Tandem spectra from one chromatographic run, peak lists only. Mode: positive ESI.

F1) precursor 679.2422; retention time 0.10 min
Very strong (> 50 %):
337.106, 365.138
Strong (15–50 %):
366.138
Medium (4–15 %):
339.109, 348.914, 367.130, 417.071, 528.483, 601.752
Weak (≤ 4 %):
338.104

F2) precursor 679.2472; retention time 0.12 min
Very strong (> 50 %):
337.106, 365.136
Strong (15–50 %):
338.109, 366.136
Medium (4–15 %):
340.122, 343.118, 470.321, 604.486, 622.036, 622.740

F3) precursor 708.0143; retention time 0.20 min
Very strong (> 50 %):
705.983, 708.014
Strong (15–50 %):
602.026
Medium (4–15 %):
366.150, 444.921, 544.897, 576.595, 582.021, 617.969, 622.032

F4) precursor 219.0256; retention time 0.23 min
Very strong (> 50 %):
219.027
Medium (4–15 %):
155.998, 161.028, 191.040, 200.045, 209.049
Weak (≤ 4 %):
119.010, 162.001, 177.006, 203.041

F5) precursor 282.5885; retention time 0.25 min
Very strong (> 50 %):
192.054
Strong (15–50 %):
183.047, 193.055
Medium (4–15 %):
147.035, 153.040, 174.043, 184.052, 201.057, 203.038, 263.060

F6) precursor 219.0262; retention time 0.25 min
Very strong (> 50 %):
219.025
Strong (15–50 %):
200.040
Medium (4–15 %):
128.070, 155.077, 172.061, 185.041, 200.097, 200.121, 200.936, 209.046

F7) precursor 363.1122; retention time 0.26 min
Very strong (> 50 %):
200.042, 203.048, 272.064, 273.078
Strong (15–50 %):
192.058, 264.075, 265.075, 275.068, 281.069, 282.088

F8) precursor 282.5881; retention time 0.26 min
Very strong (> 50 %):
192.054
Strong (15–50 %):
183.050, 193.059, 200.045
Medium (4–15 %):
145.050, 147.035, 153.034, 174.046, 272.066, 281.066

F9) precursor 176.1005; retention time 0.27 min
Very strong (> 50 %):
159.074
Medium (4–15 %):
113.068, 115.083, 116.068, 120.023, 130.082, 141.025, 149.016, 156.032, 165.008

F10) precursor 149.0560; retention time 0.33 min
Very strong (> 50 %):
149.058
Medium (4–15 %):
105.030
Weak (≤ 4 %):
84.039, 107.961, 113.019, 114.089, 121.012, 129.010, 130.045, 140.037

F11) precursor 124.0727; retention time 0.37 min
Very strong (> 50 %):
124.072
Medium (4–15 %):
95.044, 118.007

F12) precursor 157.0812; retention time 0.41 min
Very strong (> 50 %):
157.082
Medium (4–15 %):
99.040, 111.004, 115.962, 125.005, 125.041, 128.947, 133.984

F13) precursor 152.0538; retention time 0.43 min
Very strong (> 50 %):
152.053
Medium (4–15 %):
107.014, 122.016, 135.028, 136.033, 136.077, 137.032, 140.024, 145.028, 150.104

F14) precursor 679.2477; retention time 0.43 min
Very strong (> 50 %):
365.137
Strong (15–50 %):
337.100, 338.104, 366.136
Medium (4–15 %):
129.052, 302.014, 331.004, 339.114, 548.070, 553.629

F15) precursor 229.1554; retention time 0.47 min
Very strong (> 50 %):
229.153
Medium (4–15 %):
142.085, 149.059, 156.971, 166.050, 170.082, 184.056, 206.960, 211.054, 221.045

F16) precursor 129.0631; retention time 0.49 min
Very strong (> 50 %):
129.064
Medium (4–15 %):
83.042, 111.043

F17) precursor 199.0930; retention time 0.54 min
Very strong (> 50 %):
199.094
Medium (4–15 %):
93.064, 121.019, 139.033, 143.089, 166.055, 174.972, 179.024, 188.053, 191.020

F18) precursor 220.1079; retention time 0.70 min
Very strong (> 50 %):
176.118
Strong (15–50 %):
105.030, 220.108
Medium (4–15 %):
95.055, 141.053, 145.050, 177.122, 183.037, 185.075, 193.040

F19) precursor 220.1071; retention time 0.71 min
Very strong (> 50 %):
176.119, 220.110
Strong (15–50 %):
177.117
Medium (4–15 %):
105.030, 164.055, 173.048, 175.064, 176.164, 178.995, 198.037

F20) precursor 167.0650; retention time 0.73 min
Very strong (> 50 %):
167.066
Medium (4–15 %):
84.955, 105.032, 106.026, 124.035, 132.004, 143.993, 146.039, 148.087, 153.029

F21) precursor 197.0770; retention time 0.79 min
Very strong (> 50 %):
197.076
Medium (4–15 %):
99.014, 105.029, 111.039, 131.000, 144.988, 154.967, 168.017, 174.969, 188.010

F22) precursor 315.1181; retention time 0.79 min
Very strong (> 50 %):
149.057
Strong (15–50 %):
150.062
Medium (4–15 %):
105.032
Weak (≤ 4 %):
100.989, 127.066, 163.021, 265.088, 313.171

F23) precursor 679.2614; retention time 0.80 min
Very strong (> 50 %):
337.106, 365.135
Strong (15–50 %):
366.144
Medium (4–15 %):
338.115, 339.119, 364.110, 383.064, 438.980, 460.938, 523.867

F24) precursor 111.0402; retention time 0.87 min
Very strong (> 50 %):
111.039
Medium (4–15 %):
83.002, 105.011

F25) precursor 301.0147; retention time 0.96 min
Very strong (> 50 %):
221.059
Strong (15–50 %):
186.089
Medium (4–15 %):
183.075, 185.080, 209.999, 222.059, 223.055, 233.046, 283.021, 301.014

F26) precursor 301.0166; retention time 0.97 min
Very strong (> 50 %):
221.058
Strong (15–50 %):
186.086, 223.053, 301.016
Medium (4–15 %):
157.081, 185.080, 222.061
Weak (≤ 4 %):
157.004, 215.085, 233.984

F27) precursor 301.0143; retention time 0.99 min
Very strong (> 50 %):
221.058
Strong (15–50 %):
186.090, 222.058, 223.052
Medium (4–15 %):
157.082, 187.092, 219.043, 282.051, 299.129, 301.018

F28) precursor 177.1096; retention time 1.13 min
Very strong (> 50 %):
141.088
Strong (15–50 %):
97.060
Medium (4–15 %):
142.093, 149.009, 157.025, 159.098, 167.022
Weak (≤ 4 %):
172.949

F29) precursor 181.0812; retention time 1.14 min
Very strong (> 50 %):
181.081
Strong (15–50 %):
141.958, 159.969
Medium (4–15 %):
105.030, 113.961, 123.039, 131.972, 157.977, 159.102, 169.024

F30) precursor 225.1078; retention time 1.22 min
Very strong (> 50 %):
225.110
Medium (4–15 %):
105.030, 113.958, 141.955, 157.988, 173.060, 175.025, 190.998, 193.044, 206.079

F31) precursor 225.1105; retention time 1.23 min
Very strong (> 50 %):
225.110
Strong (15–50 %):
206.083
Medium (4–15 %):
138.025, 139.027, 155.974, 173.030, 184.973, 203.012, 205.016, 207.081

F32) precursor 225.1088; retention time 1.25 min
Very strong (> 50 %):
225.108
Medium (4–15 %):
105.027, 130.997, 138.961, 168.055, 169.020, 183.987, 200.946, 200.981, 205.953

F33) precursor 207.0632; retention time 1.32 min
Very strong (> 50 %):
207.061
Medium (4–15 %):
111.075, 152.998, 160.985, 165.005, 188.051, 189.069, 195.052, 197.008

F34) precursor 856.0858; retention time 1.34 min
Very strong (> 50 %):
235.056, 644.013
Strong (15–50 %):
233.075, 236.065
Medium (4–15 %):
430.920, 436.515, 592.125, 682.844, 706.981, 762.832

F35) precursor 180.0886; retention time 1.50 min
Very strong (> 50 %):
171.084, 180.089
Medium (4–15 %):
85.062, 111.009, 153.075, 154.036, 158.076, 162.053, 168.093, 171.157

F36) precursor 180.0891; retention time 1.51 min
Very strong (> 50 %):
171.083, 180.089
Strong (15–50 %):
143.103, 162.079
Medium (4–15 %):
127.050, 144.057, 150.079, 151.061, 159.085, 173.045

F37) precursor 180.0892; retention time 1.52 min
Very strong (> 50 %):
171.084, 180.089
Medium (4–15 %):
125.092, 143.106, 159.087, 162.082, 168.090
Weak (≤ 4 %):
107.089, 113.960, 168.049

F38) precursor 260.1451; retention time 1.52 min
Very strong (> 50 %):
171.085, 180.089
Strong (15–50 %):
143.103, 217.071
Medium (4–15 %):
125.092, 132.102, 153.072, 182.086, 235.075, 243.037

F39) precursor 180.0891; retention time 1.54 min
Very strong (> 50 %):
171.083, 180.088
Medium (4–15 %):
118.041, 143.096, 144.059, 152.050, 162.079, 169.086, 173.048
Weak (≤ 4 %):
118.947

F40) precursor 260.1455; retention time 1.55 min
Very strong (> 50 %):
180.088
Strong (15–50 %):
171.083
Medium (4–15 %):
125.093, 143.101, 144.107, 199.058, 217.071, 235.091
Weak (≤ 4 %):
107.084, 144.061

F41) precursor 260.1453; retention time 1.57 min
Very strong (> 50 %):
180.088
Strong (15–50 %):
143.107, 171.085
Medium (4–15 %):
125.093, 144.107, 172.086, 176.982, 181.091, 217.062, 235.089

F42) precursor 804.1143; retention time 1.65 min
Very strong (> 50 %):
183.098
Strong (15–50 %):
184.102, 644.011
Medium (4–15 %):
179.072, 466.033, 467.841, 645.013, 686.954
Weak (≤ 4 %):
523.087, 538.976

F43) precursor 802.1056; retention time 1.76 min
Very strong (> 50 %):
181.082, 183.097
Strong (15–50 %):
644.007
Medium (4–15 %):
182.084, 408.920, 446.915, 507.987, 528.955, 553.445, 562.023

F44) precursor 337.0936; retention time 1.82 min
Very strong (> 50 %):
181.083
Medium (4–15 %):
113.092, 177.007, 182.085, 187.078, 225.980, 243.051, 265.100, 279.080, 335.186

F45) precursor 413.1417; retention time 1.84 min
Very strong (> 50 %):
413.144
Medium (4–15 %):
221.006, 223.033, 238.995, 251.089, 253.113, 261.059, 275.113, 279.083, 334.100

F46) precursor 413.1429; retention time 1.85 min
Very strong (> 50 %):
413.145
Medium (4–15 %):
130.050, 225.107, 226.043, 237.074, 250.022, 251.088, 257.145, 334.101, 351.830

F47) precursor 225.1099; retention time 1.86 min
Very strong (> 50 %):
105.027, 129.953, 136.926, 147.043, 179.081, 183.932, 204.017, 207.059, 207.089, 208.057

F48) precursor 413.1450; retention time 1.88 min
Very strong (> 50 %):
413.142
Medium (4–15 %):
125.091, 149.063, 225.109, 245.092, 249.026, 261.116, 275.065, 285.003, 411.200

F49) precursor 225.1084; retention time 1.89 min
Very strong (> 50 %):
225.108
Strong (15–50 %):
207.097
Medium (4–15 %):
105.031, 107.049, 125.096, 184.034, 189.129, 192.059, 202.087, 202.972

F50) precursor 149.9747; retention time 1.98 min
Very strong (> 50 %):
105.030, 149.973
Medium (4–15 %):
77.042, 113.999, 115.988, 131.925

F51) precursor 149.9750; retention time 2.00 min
Very strong (> 50 %):
149.976
Strong (15–50 %):
105.028
Medium (4–15 %):
81.078, 88.010, 106.038, 115.007, 135.049, 138.016, 138.060, 147.026

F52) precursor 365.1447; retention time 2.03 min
Very strong (> 50 %):
205.083
Strong (15–50 %):
157.023, 167.073, 194.054, 195.060, 227.809, 232.088, 262.965, 285.930, 301.998

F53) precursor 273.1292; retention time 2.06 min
Very strong (> 50 %):
273.133
Strong (15–50 %):
215.087
Medium (4–15 %):
139.080, 145.047, 171.037, 209.126, 215.123, 232.930, 233.007, 252.943

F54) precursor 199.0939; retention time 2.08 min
Very strong (> 50 %):
199.092
Medium (4–15 %):
105.029, 111.076, 157.085, 166.029, 166.052, 174.967, 176.014, 180.017, 183.112

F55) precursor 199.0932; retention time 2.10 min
Very strong (> 50 %):
199.093
Strong (15–50 %):
181.086, 183.100
Medium (4–15 %):
105.029, 127.073, 134.984, 139.071, 155.100, 161.053, 181.121

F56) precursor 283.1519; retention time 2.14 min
Very strong (> 50 %):
283.149
Strong (15–50 %):
223.093
Medium (4–15 %):
107.082, 139.034, 172.039, 221.051, 239.064, 248.159, 257.068, 265.161

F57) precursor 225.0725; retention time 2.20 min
Very strong (> 50 %):
225.073
Medium (4–15 %):
99.074, 107.080, 109.061, 166.000, 167.103, 169.046, 190.152, 195.046, 206.077

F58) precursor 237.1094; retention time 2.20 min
Very strong (> 50 %):
237.110
Medium (4–15 %):
149.010, 150.013, 164.055, 180.041, 193.085, 210.128, 219.860, 221.084, 234.960

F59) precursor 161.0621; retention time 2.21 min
Very strong (> 50 %):
161.062
Strong (15–50 %):
139.047, 148.056
Medium (4–15 %):
122.135, 123.037, 124.028, 126.039, 138.041, 144.076, 147.957

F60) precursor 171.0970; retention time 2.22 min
Very strong (> 50 %):
171.099
Strong (15–50 %):
160.072, 168.063
Medium (4–15 %):
125.079, 126.031, 137.057, 139.031, 147.072, 159.054, 169.079

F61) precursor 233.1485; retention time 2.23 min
Very strong (> 50 %):
233.149
Medium (4–15 %):
85.034, 155.106, 157.182, 178.041, 205.070
Weak (≤ 4 %):
125.093, 154.120, 156.100, 180.053

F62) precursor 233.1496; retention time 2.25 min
Very strong (> 50 %):
233.151
Strong (15–50 %):
185.080, 211.055
Medium (4–15 %):
155.106, 172.036, 179.106, 186.991, 193.090, 196.088, 212.046

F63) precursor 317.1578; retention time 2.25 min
Very strong (> 50 %):
149.057, 317.159
Medium (4–15 %):
105.028, 150.063, 259.115, 260.116
Weak (≤ 4 %):
95.053, 191.077, 255.130, 263.083

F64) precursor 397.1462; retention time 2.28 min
Very strong (> 50 %):
397.150
Strong (15–50 %):
395.137
Medium (4–15 %):
115.959, 175.070, 221.076, 266.979, 269.010, 333.051, 337.110, 367.121

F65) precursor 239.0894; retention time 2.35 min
Very strong (> 50 %):
163.073, 239.091
Strong (15–50 %):
123.084, 124.045, 127.070, 138.054, 143.045, 206.092, 208.093, 210.067

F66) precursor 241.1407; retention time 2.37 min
Very strong (> 50 %):
241.140
Weak (≤ 4 %):
86.091, 123.076, 178.089, 198.131, 202.066, 203.057, 222.076, 223.133, 225.148

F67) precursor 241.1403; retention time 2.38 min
Very strong (> 50 %):
241.140
Medium (4–15 %):
205.078, 223.107, 223.133
Weak (≤ 4 %):
174.088, 177.087, 179.103, 207.149, 208.068, 233.023

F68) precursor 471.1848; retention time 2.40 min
Very strong (> 50 %):
471.182
Strong (15–50 %):
251.125
Medium (4–15 %):
241.142, 243.081, 283.151, 469.174
Weak (≤ 4 %):
155.066, 181.049, 191.072, 234.088

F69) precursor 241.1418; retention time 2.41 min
Very strong (> 50 %):
241.141
Medium (4–15 %):
99.031, 121.095, 155.106, 167.064, 167.094, 179.065, 183.139, 223.129, 225.142

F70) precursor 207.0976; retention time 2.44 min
Very strong (> 50 %):
149.095, 207.098
Strong (15–50 %):
179.002, 180.092
Medium (4–15 %):
149.041, 152.059, 161.057, 163.079, 185.089, 204.091

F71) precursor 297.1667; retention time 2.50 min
Very strong (> 50 %):
297.169
Strong (15–50 %):
295.149
Medium (4–15 %):
136.054, 173.004, 174.987, 209.111, 221.086, 235.074, 239.080, 279.120

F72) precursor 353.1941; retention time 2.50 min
Very strong (> 50 %):
353.196
Strong (15–50 %):
351.179
Medium (4–15 %):
97.026, 181.075, 215.095, 257.055, 260.099, 266.080, 279.119, 321.072

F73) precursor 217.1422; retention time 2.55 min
Very strong (> 50 %):
217.142
Strong (15–50 %):
97.097, 174.068, 189.088
Medium (4–15 %):
107.081, 125.041, 144.066, 153.092, 159.080, 198.996

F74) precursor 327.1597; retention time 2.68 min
Very strong (> 50 %):
133.063, 137.057, 163.074, 327.162
Strong (15–50 %):
131.044, 151.072, 181.048, 295.131, 325.156, 325.194

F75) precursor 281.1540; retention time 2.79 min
Very strong (> 50 %):
107.045, 281.158
Strong (15–50 %):
99.038, 108.053, 133.063, 147.077, 187.111, 265.141, 268.099
Medium (4–15 %):
279.159

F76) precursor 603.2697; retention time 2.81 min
Very strong (> 50 %):
415.164
Strong (15–50 %):
263.080, 416.167
Medium (4–15 %):
227.059, 245.069, 433.173
Weak (≤ 4 %):
246.072, 417.163

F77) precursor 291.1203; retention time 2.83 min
Very strong (> 50 %):
291.119
Medium (4–15 %):
83.082, 227.110, 289.103
Weak (≤ 4 %):
136.056, 152.066, 197.058, 219.075, 221.079, 257.153

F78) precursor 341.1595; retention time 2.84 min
Very strong (> 50 %):
169.047, 170.055
Strong (15–50 %):
163.073, 171.059, 267.157, 291.119, 339.176, 341.159
Medium (4–15 %):
245.120, 339.215

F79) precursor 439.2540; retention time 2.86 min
Very strong (> 50 %):
437.250
Strong (15–50 %):
89.053, 133.082, 144.079, 166.089, 177.111, 210.118, 249.111, 437.176, 437.217

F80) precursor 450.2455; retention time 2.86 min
Very strong (> 50 %):
450.245
Strong (15–50 %):
89.054, 133.082, 155.094, 177.109
Medium (4–15 %):
188.104, 210.116, 243.149, 447.236, 448.250

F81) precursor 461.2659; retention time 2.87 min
Very strong (> 50 %):
89.054, 133.083, 144.076, 166.089, 177.111, 188.102
Strong (15–50 %):
210.117, 221.138, 232.126, 461.262

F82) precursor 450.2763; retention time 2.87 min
Very strong (> 50 %):
89.056, 133.082, 177.109, 199.123
Strong (15–50 %):
124.078, 155.095, 221.137, 259.096, 265.183, 430.216

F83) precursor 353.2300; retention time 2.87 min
Very strong (> 50 %):
351.177, 353.230
Strong (15–50 %):
351.213
Medium (4–15 %):
182.051, 231.143, 335.226, 341.108
Weak (≤ 4 %):
237.108, 251.123, 333.162

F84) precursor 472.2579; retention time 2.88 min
Very strong (> 50 %):
89.054, 133.083, 472.257
Strong (15–50 %):
155.097, 177.111, 469.252
Medium (4–15 %):
102.062, 124.077, 221.135, 470.284

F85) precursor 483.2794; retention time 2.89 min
Very strong (> 50 %):
89.055, 133.082, 144.073, 166.087, 177.111, 188.102, 481.274
Strong (15–50 %):
210.114, 254.141, 481.202

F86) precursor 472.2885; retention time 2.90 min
Very strong (> 50 %):
133.083
Strong (15–50 %):
89.055, 177.109, 221.136, 233.075, 469.270, 470.240
Medium (4–15 %):
124.079, 235.085, 265.142

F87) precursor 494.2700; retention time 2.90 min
Very strong (> 50 %):
494.269
Medium (4–15 %):
151.036, 185.081, 491.260, 491.761, 492.269
Weak (≤ 4 %):
169.047, 232.122, 313.091, 337.101

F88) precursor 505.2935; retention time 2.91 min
Very strong (> 50 %):
89.056, 133.083, 177.111
Strong (15–50 %):
144.075, 166.088, 188.099, 210.116, 221.144, 254.145, 283.177

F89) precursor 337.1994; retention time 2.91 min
Very strong (> 50 %):
337.198
Strong (15–50 %):
335.178
Medium (4–15 %):
221.078
Weak (≤ 4 %):
123.085, 124.079, 181.086, 225.122, 261.110, 285.101, 319.156

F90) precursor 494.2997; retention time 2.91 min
Very strong (> 50 %):
89.055, 133.082, 177.110
Strong (15–50 %):
102.063, 151.037, 155.096, 199.122, 243.150, 283.153, 313.091

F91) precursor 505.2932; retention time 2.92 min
Very strong (> 50 %):
89.057, 295.046, 313.057
Strong (15–50 %):
133.081, 144.075, 177.111, 210.115, 249.046, 267.052, 299.145

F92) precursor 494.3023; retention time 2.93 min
Very strong (> 50 %):
89.055, 285.066, 301.095, 303.031
Strong (15–50 %):
133.083, 177.109, 221.139, 283.146, 459.136, 460.136

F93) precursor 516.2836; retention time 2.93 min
Very strong (> 50 %):
133.084, 516.286
Strong (15–50 %):
177.109, 211.166, 233.079, 307.149
Medium (4–15 %):
193.155, 221.137, 230.069, 309.165

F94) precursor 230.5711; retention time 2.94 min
Very strong (> 50 %):
105.029
Strong (15–50 %):
149.057, 163.027, 178.999, 197.011, 207.054, 215.023, 225.064
Medium (4–15 %):
150.060, 181.036

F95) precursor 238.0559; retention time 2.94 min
Very strong (> 50 %):
105.029
Strong (15–50 %):
106.033, 149.054, 150.062, 212.983
Medium (4–15 %):
182.970, 210.982, 221.119, 229.098, 230.977

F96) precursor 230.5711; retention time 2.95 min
Very strong (> 50 %):
105.029
Strong (15–50 %):
149.057, 150.061, 163.025, 179.002, 181.037, 197.011, 207.054, 215.022, 225.062

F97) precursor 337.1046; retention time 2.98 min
Very strong (> 50 %):
337.105
Strong (15–50 %):
335.183
Weak (≤ 4 %):
127.072, 179.081, 181.122, 221.078, 233.079, 238.121, 240.877, 267.051

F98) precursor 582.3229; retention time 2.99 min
Very strong (> 50 %):
582.320
Strong (15–50 %):
89.055, 133.082, 177.110, 337.102
Medium (4–15 %):
199.124, 221.137, 267.155, 579.345, 580.354

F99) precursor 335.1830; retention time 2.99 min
Very strong (> 50 %):
335.182
Medium (4–15 %):
333.167
Weak (≤ 4 %):
105.030, 107.047, 147.077, 149.057, 150.066, 185.088, 230.077, 231.104

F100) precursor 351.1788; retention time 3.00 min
Very strong (> 50 %):
235.093, 351.180
Strong (15–50 %):
293.138, 349.163, 349.193
Medium (4–15 %):
236.097, 277.099, 294.135, 333.202, 334.211

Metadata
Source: Homo sapiens
Instrument: maXis
Study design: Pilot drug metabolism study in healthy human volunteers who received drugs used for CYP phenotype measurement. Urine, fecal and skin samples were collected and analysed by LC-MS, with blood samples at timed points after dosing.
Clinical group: healthy
Material: skin
Title: DrugMetabolism
